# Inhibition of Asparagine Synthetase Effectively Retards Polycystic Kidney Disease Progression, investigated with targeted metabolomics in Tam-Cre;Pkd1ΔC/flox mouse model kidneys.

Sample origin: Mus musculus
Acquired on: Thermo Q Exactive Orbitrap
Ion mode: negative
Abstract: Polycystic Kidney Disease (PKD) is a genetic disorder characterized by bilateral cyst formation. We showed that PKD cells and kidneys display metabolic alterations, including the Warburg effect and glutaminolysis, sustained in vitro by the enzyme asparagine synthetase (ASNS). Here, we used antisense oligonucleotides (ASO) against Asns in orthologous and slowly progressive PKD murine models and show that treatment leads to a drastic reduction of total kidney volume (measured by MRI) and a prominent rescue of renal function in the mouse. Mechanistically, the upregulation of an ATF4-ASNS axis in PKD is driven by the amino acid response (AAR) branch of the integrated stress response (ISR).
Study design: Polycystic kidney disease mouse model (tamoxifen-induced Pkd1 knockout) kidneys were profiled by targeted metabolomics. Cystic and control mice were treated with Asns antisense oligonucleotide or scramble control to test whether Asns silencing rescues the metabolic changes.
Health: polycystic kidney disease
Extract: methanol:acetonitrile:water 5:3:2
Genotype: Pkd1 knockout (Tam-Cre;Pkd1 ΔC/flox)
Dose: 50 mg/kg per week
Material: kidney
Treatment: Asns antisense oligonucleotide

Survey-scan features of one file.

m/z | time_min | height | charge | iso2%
299.081 | 2.05 | 6.5e4 | - | -
331.176 | 2.05 | 6.0e4 | - | -
126.965 | 2.06 | 6.8e5 | - | -
489.278 | 2.06 | 3.8e5 | 1 | -
387.287 | 2.06 | 3.6e5 | 1 | -
215.165 | 2.06 | 3.5e5 | - | -
229.181 | 2.06 | 3.4e5 | - | -
215.051 | 2.06 | 3.3e5 | - | -
297.244 | 2.06 | 6.6e4 | - | -
327.254 | 2.06 | 5.3e4 | - | -
379.234 | 2.06 | 4.4e5 | 1 | -
136.863 | 2.06 | 9.4e4 | - | -
760.513 | 2.06 | 8.4e4 | - | -
809.517 | 2.06 | 5.9e4 | - | -
866.589 | 2.06 | 3.3e5 | - | -
430.263 | 2.06 | 2.1e5 | 1 | -
557.321 | 2.06 | 1.2e5 | - | -
409.262 | 2.06 | 1.0e5 | - | -
375.309 | 2.06 | 9.8e4 | - | -
531.306 | 2.06 | 7.8e4 | - | -
297.207 | 2.06 | 6.4e4 | - | -
612.261 | 2.07 | 3.3e5 | 1 | -
532.299 | 2.07 | 1.4e5 | - | -
636.350 | 2.07 | 9.8e4 | - | -
430.318 | 2.07 | 5.6e4 | - | -
480.309 | 2.07 | 5.5e5 | 1 | -
427.213 | 2.07 | 3.1e5 | 1 | -
229.145 | 2.07 | 1.1e5 | - | -
638.440 | 2.07 | 1.1e5 | - | -
166.051 | 2.07 | 9.7e4 | - | -
281.176 | 2.07 | 9.0e4 | - | -
315.218 | 2.07 | 8.7e4 | - | -
537.331 | 2.07 | 7.4e4 | - | -
73.030 | 2.07 | 7.3e4 | - | -
371.226 | 2.07 | 6.6e4 | - | -
138.588 | 2.07 | 6.1e4 | - | -
313.202 | 2.07 | 5.8e4 | - | -
241.217 | 2.07 | 5.3e4 | - | -
293.176 | 2.08 | 6.8e5 | 1 | -
473.403 | 2.08 | 4.4e5 | 1 | -
299.186 | 2.08 | 3.5e5 | - | -
530.302 | 2.08 | 3.4e5 | - | -
271.192 | 2.08 | 3.2e5 | - | -
237.150 | 2.08 | 2.0e5 | - | -
449.312 | 2.08 | 1.7e5 | - | -
227.202 | 2.08 | 1.3e5 | - | -
193.087 | 2.08 | 1.2e5 | - | -
245.103 | 2.08 | 8.4e4 | - | -
390.276 | 2.08 | 6.7e4 | - | -
273.134 | 2.08 | 6.1e4 | - | -
135.043 | 2.08 | 5.9e4 | - | -
569.461 | 2.08 | 5.3e4 | - | -
286.202 | 2.08 | 2.6e5 | - | -
226.181 | 2.08 | 1.5e5 | - | -
389.292 | 2.09 | 3.0e5 | - | -
585.328 | 2.09 | 2.6e5 | - | -
97.328 | 2.09 | 1.5e5 | - | -
341.270 | 2.09 | 1.3e5 | - | -
372.138 | 2.09 | 1.0e5 | - | -
787.511 | 2.09 | 1.0e5 | - | -
634.372 | 2.09 | 1.0e5 | - | -
287.223 | 2.09 | 8.9e4 | - | -
373.135 | 2.09 | 7.6e4 | - | -
384.178 | 2.09 | 7.4e4 | - | -
664.381 | 2.09 | 7.4e4 | - | -
315.145 | 2.09 | 5.4e4 | - | -
224.028 | 2.09 | 6.6e5 | - | -
419.152 | 2.09 | 2.2e5 | - | -
508.341 | 2.09 | 2.1e5 | - | -
357.228 | 2.09 | 2.0e5 | 1 | -
305.176 | 2.09 | 1.3e5 | - | -
641.295 | 2.09 | 1.0e5 | - | -
201.957 | 2.09 | 9.2e4 | - | -
355.107 | 2.09 | 8.6e4 | - | -
285.065 | 2.09 | 7.8e4 | - | -
436.283 | 2.09 | 7.8e4 | - | -
326.188 | 2.09 | 5.2e4 | - | -
429.180 | 2.10 | 5.6e5 | 1 | -
357.123 | 2.10 | 4.1e5 | - | -
358.242 | 2.10 | 3.3e5 | 1 | -
366.168 | 2.10 | 3.3e5 | - | -
211.127 | 2.10 | 2.0e5 | - | -
375.278 | 2.10 | 1.3e5 | - | -
890.591 | 2.10 | 1.0e5 | - | -
714.508 | 2.10 | 9.6e4 | - | -
149.134 | 2.10 | 9.5e4 | - | -
219.088 | 2.10 | 8.6e4 | - | -
359.120 | 2.10 | 5.9e4 | - | -
558.334 | 2.10 | 2.9e5 | 1 | 20
283.191 | 2.10 | 2.6e5 | - | -
163.040 | 2.10 | 1.8e5 | - | -
405.268 | 2.10 | 1.4e5 | - | -
346.177 | 2.10 | 1.2e5 | - | -
444.198 | 2.10 | 1.1e5 | - | -
790.538 | 2.10 | 1.1e5 | - | -
523.419 | 2.10 | 9.0e4 | - | -
195.066 | 2.10 | 8.9e4 | - | -
385.171 | 2.10 | 7.6e4 | - | -
212.075 | 2.10 | 7.0e4 | - | -
251.165 | 2.10 | 6.8e4 | - | -
